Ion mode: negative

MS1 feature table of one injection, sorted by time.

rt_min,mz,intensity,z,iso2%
16.21,184.866,7.1e0,-,-
16.22,311.178,6.1e0,-,-
16.22,568.972,5.1e0,-,-
16.24,397.222,7.1e0,-,-
16.24,851.213,3.0e0,-,-
16.26,134.895,1.8e1,-,-
16.29,167.877,7.6e0,-,-
16.29,116.682,7.6e0,-,-
16.29,154.949,7.1e0,-,-
16.29,228.853,6.1e0,-,-
16.31,234.828,1.4e1,-,-
16.31,656.437,8.1e0,-,-
16.31,160.894,7.1e0,-,-
16.31,983.271,5.1e0,-,-
16.32,368.977,9.7e0,-,-
16.32,1002.266,7.1e0,-,-
16.32,117.013,4.1e0,-,-
16.38,118.923,1.0e1,-,-
16.38,716.208,7.1e0,-,-
16.38,116.418,4.1e0,-,-
16.39,202.857,1.1e1,-,-
16.39,116.081,7.1e0,-,-
16.41,116.101,9.5e0,-,-
16.41,113.991,6.8e0,-,-
16.43,114.938,1.2e1,-,-
16.43,118.930,1.2e1,-,-
16.43,228.857,1.0e1,-,-
16.43,117.075,6.6e0,-,-
16.43,172.955,4.1e0,-,-
16.44,216.852,1.2e1,-,-
16.46,154.946,9.1e0,-,-
16.46,280.987,3.0e0,-,-
16.48,1147.191,3.0e0,-,-
16.49,265.150,4.7e0,-,-
16.49,218.990,3.0e0,-,-
16.51,116.613,9.6e0,-,-
16.51,101.054,4.6e0,-,-
16.53,383.709,1.5e1,-,-
16.58,116.404,4.9e0,-,-
16.60,102.935,1.3e1,-,-
16.60,132.998,9.1e0,-,-
16.60,113.148,2.0e0,-,-
16.61,293.181,1.3e1,-,-
16.61,637.156,9.1e0,-,-
16.61,194.048,5.1e0,-,-
16.63,125.932,1.0e1,-,-
16.63,714.190,1.0e1,-,-
16.63,113.455,3.0e0,-,-
16.65,216.854,5.1e0,-,-
16.66,166.995,5.1e0,-,-
16.66,142.886,4.1e0,-,-
16.68,116.096,1.1e1,-,-
16.68,113.994,9.1e0,-,-
16.68,715.215,3.0e0,-,-
16.70,172.962,4.1e0,-,-
16.70,137.026,4.1e0,-,-
16.70,684.603,2.0e0,-,-
16.72,133.926,3.0e0,-,-
16.73,115.840,5.1e0,-,-
16.73,116.733,5.1e0,-,-
16.73,135.972,4.1e0,-,-
16.73,668.538,2.0e0,-,-
16.75,201.855,1.3e1,-,-
16.75,117.429,5.1e0,-,-
16.75,1001.258,5.1e0,-,-
16.75,655.473,3.0e0,-,-
16.75,118.586,2.0e0,-,-
16.77,134.893,1.3e1,-,-
16.77,198.866,1.0e1,-,-
16.77,248.974,4.1e0,-,-
16.77,113.255,3.0e0,-,-
16.77,159.894,3.0e0,-,-
16.80,114.938,1.0e1,-,-
16.80,681.532,4.1e0,-,-
16.80,133.926,3.0e0,-,-
16.82,265.152,4.1e0,-,-
16.82,116.509,3.0e0,-,-
16.85,116.472,4.1e0,-,-
16.85,101.698,4.1e0,-,-
16.89,145.929,3.3e0,-,-
16.89,326.206,3.0e0,-,-
16.90,166.994,6.1e0,-,-
16.92,101.897,3.0e0,-,-
16.92,189.858,3.0e0,-,-
16.94,368.981,1.2e1,-,-
16.94,268.980,6.9e0,-,-
16.95,325.194,1.2e1,-,-
16.95,167.875,7.1e0,-,-
16.97,132.926,1.6e1,-,-
16.97,133.020,4.1e0,-,-
16.99,117.211,5.8e0,-,-
16.99,116.509,4.2e0,-,-
16.99,730.957,3.0e0,-,-
17.00,198.870,6.1e0,-,-
17.00,418.984,4.1e0,-,-
17.00,101.163,2.0e0,-,-
17.00,118.123,2.0e0,-,-
17.04,134.899,1.2e1,-,-
17.06,201.855,1.5e1,-,-
17.06,144.922,1.4e1,-,-
17.07,116.624,6.1e0,-,-
17.07,568.972,5.1e0,-,-
17.07,133.015,4.3e0,-,-
17.07,218.987,3.0e0,-,-
17.09,1071.231,3.0e0,-,-
17.09,125.904,3.0e0,-,-
17.09,123.907,2.0e0,-,-
17.09,949.237,2.0e0,-,-
17.11,156.895,2.0e0,-,-
17.12,145.926,7.2e0,-,-
17.12,234.820,6.5e0,-,-
17.12,326.191,4.1e0,-,-
17.12,125.934,3.0e0,-,-
17.14,294.183,7.1e0,-,-
17.14,142.886,6.1e0,-,-
17.14,425.106,5.1e0,-,-
17.16,368.977,1.6e1,-,-
17.16,501.132,1.0e1,-,-
17.16,118.002,4.1e0,-,-
17.16,280.980,4.1e0,-,-
17.16,116.323,3.0e0,-,-
17.16,125.101,2.0e0,-,-
17.17,637.157,8.4e0,-,-
17.17,433.347,2.0e0,-,-
17.19,117.143,5.2e0,-,-
17.19,115.001,2.0e0,-,-
17.19,114.079,2.0e0,-,-
17.21,101.676,4.1e0,-,-
17.21,101.788,3.0e0,-,-
17.23,184.866,1.3e1,-,-
17.23,714.190,8.1e0,-,-
17.23,169.877,7.1e0,-,-
17.23,136.896,5.1e0,-,-
17.23,267.782,2.0e0,-,-
17.24,113.986,8.3e0,-,-
17.24,102.937,7.1e0,-,-
17.24,139.947,4.1e0,-,-
17.26,198.865,7.1e0,-,-
17.26,116.737,4.1e0,-,-
17.26,789.229,4.1e0,-,-
17.26,593.174,4.1e0,-,-
17.28,134.899,1.4e1,-,-
17.28,523.077,2.0e0,-,-
17.31,145.931,4.1e0,-,-
17.31,138.025,4.1e0,-,-
17.31,133.927,3.0e0,-,-
17.33,168.995,1.1e1,-,-
17.33,117.018,6.1e0,-,-
17.33,125.930,5.1e0,-,-
17.33,100.831,3.0e0,-,-
17.34,159.889,3.0e0,-,-
17.36,168.991,8.1e0,-,-
17.36,116.692,6.1e0,-,-
17.38,201.862,1.1e1,-,-
17.38,128.036,9.1e0,-,-
17.38,166.998,7.6e0,-,-
17.38,162.897,6.1e0,-,-
17.38,327.182,2.0e0,-,-
17.38,117.209,2.0e0,-,-
17.40,501.134,6.1e0,1,-
17.40,118.989,3.0e0,-,-
17.43,1003.269,3.0e0,-,-
17.45,668.537,3.0e0,-,-
17.46,116.039,6.8e0,-,-
17.46,237.034,3.0e0,-,-
17.48,713.197,1.6e1,-,-
17.48,118.926,1.3e1,-,-
17.48,1072.141,4.1e0,-,-
17.48,156.903,4.1e0,-,-
17.48,135.903,4.1e0,-,-
17.53,218.989,6.6e0,-,-
17.55,318.981,6.1e0,-,-
17.55,145.927,3.0e0,-,-
17.57,199.851,1.0e1,-,-
17.57,137.026,2.0e0,-,-
17.60,116.098,8.1e0,-,-
17.62,159.899,6.1e0,-,-
17.63,169.881,1.1e1,-,-
17.67,401.930,1.4e1,-,-
17.68,713.178,1.4e1,-,-
17.70,564.939,1.5e1,-,-
17.70,132.924,1.2e1,-,-
17.70,537.905,8.1e0,-,-
17.70,637.175,8.1e0,-,-
17.70,113.995,8.0e0,-,-
17.72,354.937,1.3e1,-,-
17.72,735.172,8.1e0,-,-
17.72,690.881,8.1e0,-,-
17.74,125.931,1.4e1,-,-
17.75,468.907,1.8e1,-,-
17.75,146.964,7.1e0,-,-
17.77,114.936,1.1e1,-,-
17.96,997.444,1.7e1,-,-
17.97,137.010,1.6e1,-,-
18.01,145.932,1.6e1,-,-
18.01,220.833,1.2e1,-,-
18.02,627.637,1.5e1,-,-
18.02,257.835,1.3e1,-,-
18.06,779.462,1.6e1,-,-
18.06,243.814,1.5e1,-,-
18.06,142.897,1.4e1,-,-
18.08,248.825,1.8e1,-,-
18.08,186.894,1.5e1,-,-
18.09,403.720,1.7e1,-,-
18.09,436.662,1.3e1,-,-
18.11,231.822,1.4e1,-,-
18.11,547.603,1.4e1,-,-
18.13,274.861,1.6e1,-,-
18.21,400.725,1.6e1,-,-
18.25,663.511,1.6e1,-,-
18.25,235.929,1.3e1,-,-
18.25,367.730,1.3e1,-,-
18.26,607.609,1.5e1,-,-
18.28,298.790,1.8e1,-,-
18.28,559.671,1.2e1,-,-
18.28,547.597,1.0e1,-,-
18.30,511.610,1.4e1,-,-
18.31,257.833,1.6e1,-,-
18.33,566.656,1.8e1,-,-
18.33,516.603,1.6e1,-,-
18.33,433.693,1.1e1,-,-
18.33,148.898,1.1e1,-,-
18.33,401.717,1.0e1,-,-
18.35,261.822,1.7e1,-,-
18.35,539.732,1.4e1,-,-
18.35,312.786,8.1e0,-,-
18.36,260.829,1.4e1,-,-
18.36,405.722,1.4e1,-,-
18.36,356.726,1.3e1,-,-
18.36,438.679,1.3e1,-,-
18.38,757.544,1.6e1,-,-
18.38,249.815,1.1e1,-,-
18.40,358.723,1.4e1,-,-
18.43,357.722,1.5e1,-,-
18.43,296.796,1.4e1,-,-
18.43,304.877,1.1e1,-,-
18.43,517.621,9.8e0,-,-
18.45,358.713,1.5e1,-,-
18.45,379.731,1.0e1,-,-
18.45,689.535,6.1e0,-,-
18.47,218.836,1.7e1,-,-
18.47,145.901,1.4e1,-,-
18.47,541.729,1.3e1,-,-
18.48,572.707,8.1e0,-,-
18.50,261.828,1.1e1,-,-
18.52,607.641,1.1e1,-,-
18.52,376.736,8.1e0,-,-
18.53,390.835,1.7e1,-,-
18.53,140.904,1.5e1,-,-
18.53,663.520,9.1e0,-,-
18.55,146.937,1.8e1,-,-
18.55,478.717,9.1e0,-,-
18.55,388.816,8.1e0,-,-
18.57,247.816,9.5e0,-,-
18.57,488.678,9.1e0,-,-
18.59,310.785,1.5e1,-,-
18.59,508.624,9.1e0,-,-
18.59,410.700,8.1e0,-,-
18.59,412.761,8.1e0,-,-
18.60,568.657,4.1e0,-,-
18.62,146.942,1.6e1,-,-
18.62,188.884,1.4e1,-,-
18.64,445.693,1.3e1,-,-
18.64,452.777,5.1e0,-,-
18.65,322.748,5.8e0,-,-
18.67,216.827,1.4e1,-,-
18.69,361.715,1.7e1,-,-
18.70,523.674,8.4e0,-,-
18.72,392.832,1.6e1,-,-
18.72,260.832,1.1e1,-,-
18.72,660.529,6.1e0,-,-
18.74,635.565,6.1e0,-,-
18.76,391.843,1.5e1,-,-
18.76,103.922,1.2e1,-,-
18.76,344.872,9.1e0,-,-
18.76,423.757,6.1e0,-,-
18.79,418.756,8.2e0,-,-
18.81,451.691,1.1e1,-,-
18.81,561.642,6.1e0,-,-
18.82,190.889,1.2e1,-,-
18.82,262.815,1.0e1,-,-
18.82,666.594,6.1e0,-,-
18.82,328.918,4.1e0,-,-
18.84,219.828,1.2e1,-,-
18.84,184.894,1.1e1,-,-
18.84,359.716,8.0e0,-,-
18.86,231.815,6.1e0,-,-
18.87,140.900,1.2e1,-,-
18.87,190.930,1.0e1,-,-
18.87,535.730,9.1e0,-,-
18.89,148.901,1.3e1,-,-
18.91,217.830,1.3e1,-,-
18.91,184.889,1.1e1,-,-
18.91,538.739,9.9e0,-,-
18.91,386.850,5.1e0,-,-
18.93,358.710,9.1e0,-,-
18.93,732.501,6.1e0,-,-
18.96,222.829,1.0e1,-,-
18.98,247.821,1.2e1,-,-
18.98,183.011,6.1e0,-,-
18.98,494.676,5.1e0,-,-
19.01,257.831,1.1e1,-,-
19.01,442.683,6.1e0,-,-
19.01,416.684,4.1e0,-,-
19.03,298.803,1.3e1,-,-
19.03,310.781,1.2e1,-,-
19.03,240.877,1.0e1,-,-
19.03,451.688,9.7e0,-,-
19.03,239.900,9.2e0,-,-
19.04,542.737,1.2e1,-,-
19.04,116.930,9.1e0,-,-
19.04,316.875,8.1e0,-,-
19.04,187.889,8.0e0,-,-
19.06,361.723,1.2e1,-,-
19.06,189.901,5.4e0,-,-
19.06,591.587,5.1e0,-,-
19.06,239.909,4.1e0,-,-
19.08,140.903,1.3e1,-,-
19.08,219.843,1.0e1,-,-
19.10,102.947,1.6e1,-,-
19.10,146.941,1.3e1,-,-
19.11,186.885,7.1e0,-,-
19.11,714.587,4.4e0,-,-
19.13,310.795,1.7e1,-,-
19.13,568.620,4.1e0,-,-
19.15,360.722,1.3e1,-,-
19.15,246.817,7.1e0,-,-
19.15,190.936,7.1e0,-,-
19.15,377.699,5.1e0,-,-
19.16,220.830,1.5e1,-,-
19.16,352.859,1.4e1,-,-
19.16,142.900,1.1e1,-,-
19.16,556.638,7.1e0,-,-
19.18,444.700,6.1e0,-,-
19.18,558.741,3.0e0,-,-
19.21,218.831,1.2e1,-,-
19.21,148.905,1.1e1,-,-
19.21,451.671,8.8e0,-,-
19.21,476.704,8.1e0,-,-
19.21,395.834,7.1e0,-,-
19.21,115.923,4.1e0,-,-
19.23,306.875,1.1e1,-,-
19.25,259.824,7.1e0,-,-
19.25,667.576,4.1e0,-,-
19.27,214.826,1.0e1,-,-
19.27,188.888,9.1e0,-,-
19.27,357.717,8.1e0,-,-
19.27,274.858,3.0e0,-,-
19.28,264.827,4.4e0,-,-
19.28,326.917,4.1e0,-,-
19.32,146.937,1.5e1,-,-
19.32,257.833,8.1e0,-,-
19.32,449.678,8.1e0,-,-
19.32,408.717,6.1e0,-,-
19.33,613.644,5.1e0,-,-
19.33,668.552,4.1e0,-,-
19.35,472.695,5.1e0,-,-
19.35,599.608,4.1e0,-,-
19.40,484.726,8.1e0,-,-
19.40,234.876,4.1e0,-,-
19.42,308.875,6.1e0,-,-
19.44,192.891,7.1e0,-,-
